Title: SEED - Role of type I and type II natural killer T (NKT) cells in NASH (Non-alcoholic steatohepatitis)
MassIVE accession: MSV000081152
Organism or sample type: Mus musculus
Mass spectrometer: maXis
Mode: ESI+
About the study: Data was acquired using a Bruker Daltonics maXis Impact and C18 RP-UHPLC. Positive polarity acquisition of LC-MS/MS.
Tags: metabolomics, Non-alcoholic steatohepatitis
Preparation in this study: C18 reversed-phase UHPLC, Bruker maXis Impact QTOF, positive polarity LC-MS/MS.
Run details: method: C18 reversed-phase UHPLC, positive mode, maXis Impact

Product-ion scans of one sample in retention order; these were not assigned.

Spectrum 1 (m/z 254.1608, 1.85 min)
236.9478 64
235.9502 81
234.9518 999
217.9384 46
216.9402 324
198.9285 313
195.1133 153
167.1229 46
158.9266 45

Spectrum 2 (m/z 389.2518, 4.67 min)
389.2502 999
387.2372 230
353.2451 74
219.1370 35
169.0997 38
119.0870 39

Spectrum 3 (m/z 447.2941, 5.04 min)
447.2925 999
445.2792 75
159.1158 41

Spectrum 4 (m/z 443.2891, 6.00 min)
443.2885 999
429.2301 71
423.3678 53
371.1445 47
369.2816 38
353.1961 38
337.2528 79
227.1843 36
221.1915 36
203.1825 48
187.1455 66
177.1623 35
175.1452 36
173.1318 45
163.1474 37
161.1338 71
159.1159 80
153.1018 69
149.1328 47
147.1144 52
133.1018 85
131.0858 43
123.0826 37
119.0883 36
95.0874 49

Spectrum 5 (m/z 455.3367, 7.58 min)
455.3341 999
437.3385 71
405.2745 78
388.2618 74
387.2606 142
369.2493 48
290.8958 51
219.1754 82
217.1585 82
215.1812 56
201.1624 106
199.1480 83
177.1605 105
175.1487 64
161.1329 98
133.0999 64
121.1011 62
115.0352 139
109.1012 82
107.0867 69

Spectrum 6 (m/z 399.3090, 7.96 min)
399.3077 999
397.2265 42
337.2029 174
319.1952 67

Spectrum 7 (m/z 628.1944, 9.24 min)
430.0894 48
429.0862 98
373.0930 54
372.1002 92
371.0998 228
361.0270 51
360.0266 83
359.0279 216
358.0708 45
357.0657 188
356.0696 267
355.0695 999
341.0194 109
301.0582 70
300.0600 93
299.0617 462
297.0827 96
287.0072 66
286.0107 98
285.0093 353
282.0502 61
281.0521 229
266.9990 174
227.0382 44
225.0442 100
224.0671 155
223.0636 610
207.0317 74
167.0536 51
149.0444 97
91.0567 46
73.0484 97

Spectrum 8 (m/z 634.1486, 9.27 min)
634.1482 999
631.4010 76
430.8179 63
374.1052 72
361.0241 98
360.0262 64
359.0617 95
358.0688 139
357.0675 291
356.0719 188
355.0659 120
302.0557 61
301.0577 124
299.0576 97
287.0049 112
285.0059 85
283.0470 79
226.0645 62
225.0567 87
224.0642 61
223.0605 142
73.0494 90

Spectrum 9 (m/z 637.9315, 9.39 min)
635.1533 511
617.4057 419
226.9506 619
87.0458 999

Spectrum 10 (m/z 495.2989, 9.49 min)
495.2997 999
184.8903 95

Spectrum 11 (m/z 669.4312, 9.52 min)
669.4312 999
646.4299 37
87.0448 179

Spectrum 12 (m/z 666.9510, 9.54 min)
646.4262 243
87.0454 999

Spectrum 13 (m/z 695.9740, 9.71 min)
341.1832 227
203.1290 279
87.0448 999

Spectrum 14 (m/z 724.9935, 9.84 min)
704.9673 430
704.4622 513
475.2862 296
226.9595 286
203.1271 424
200.1207 276
175.1355 322
117.0922 352
87.0451 999

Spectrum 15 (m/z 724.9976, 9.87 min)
705.4675 116
475.2832 126
203.1259 188
87.0451 999

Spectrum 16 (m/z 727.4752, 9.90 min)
727.4750 999
725.8278 91
725.5086 108
725.1533 45
724.8114 101
704.9753 59
261.1689 49
203.1263 51
158.9627 41
87.0460 119

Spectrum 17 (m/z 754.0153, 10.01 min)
733.4996 258
341.1922 193
203.1243 560
200.1195 248
175.1337 141
117.0922 182
87.0444 999

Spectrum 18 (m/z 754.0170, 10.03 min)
733.9932 106
591.3727 103
480.7500 103
261.1711 157
203.1304 104
200.1211 108
117.0947 126
87.0445 999

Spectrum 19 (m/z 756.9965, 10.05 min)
756.9922 999
733.4902 73
475.2885 47
341.1989 50
229.1395 34
203.1280 58
200.1246 46
87.0448 140
81.0324 50

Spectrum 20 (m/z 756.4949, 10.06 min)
756.4941 999
733.4906 69
417.2493 35
203.1296 52
200.1219 42
87.0449 220

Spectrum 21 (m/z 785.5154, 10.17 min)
785.5168 999
783.8799 92
783.5381 64
604.6785 30
554.3698 25
319.2076 27
203.1273 62
200.1258 27
145.0806 29
87.0435 135

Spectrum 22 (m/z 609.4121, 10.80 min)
609.4147 999
467.3053 92
447.2982 98
90.9776 82
80.9490 70

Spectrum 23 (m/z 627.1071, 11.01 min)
624.0289 184
563.3738 191
496.8292 171
496.3306 229
467.3142 222
438.2825 338
389.2470 271
380.2433 224
352.8926 180
331.2184 186
226.9498 999
216.9225 606
175.1342 180
162.9999 289
158.9639 744
90.9778 360

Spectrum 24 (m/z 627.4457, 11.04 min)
467.3040 189
447.2934 316
438.2861 191
409.2724 210
389.2514 195
355.0670 165
299.0632 177
226.9504 999
218.9156 266
216.9241 467
186.1242 218
158.9636 681
90.9792 230

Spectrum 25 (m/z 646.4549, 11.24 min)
621.4164 456
583.3853 402
563.3788 437
496.3348 625
448.2935 466
438.2831 539
409.2643 369
380.2461 398
351.7284 369
342.2231 402
226.9520 999
216.9253 407
175.1329 635
158.9622 829
117.0893 441
90.9775 388

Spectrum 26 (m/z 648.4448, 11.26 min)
648.4431 999
646.4269 44
621.4199 34
563.3773 32
526.3511 25
505.3351 43
447.2951 52
438.7881 45
438.2828 39
389.2506 44
380.2459 45
331.2109 26
226.9506 111
186.1211 32
175.0351 41
162.9977 29
158.9623 66
157.1027 29
99.0796 28

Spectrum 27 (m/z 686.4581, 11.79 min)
686.4537 999
683.4393 66
671.4561 47
671.1251 67
667.7877 63
409.2709 71
226.9499 150
203.1285 60
158.9636 117
87.0446 237

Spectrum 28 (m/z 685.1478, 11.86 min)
679.4639 544
621.4125 353
563.3811 533
447.2862 313
438.2867 400
409.2668 564
389.2513 431
294.9425 310
243.9382 584
226.9502 999
200.1230 345
158.9636 690
117.0911 548
90.9776 748
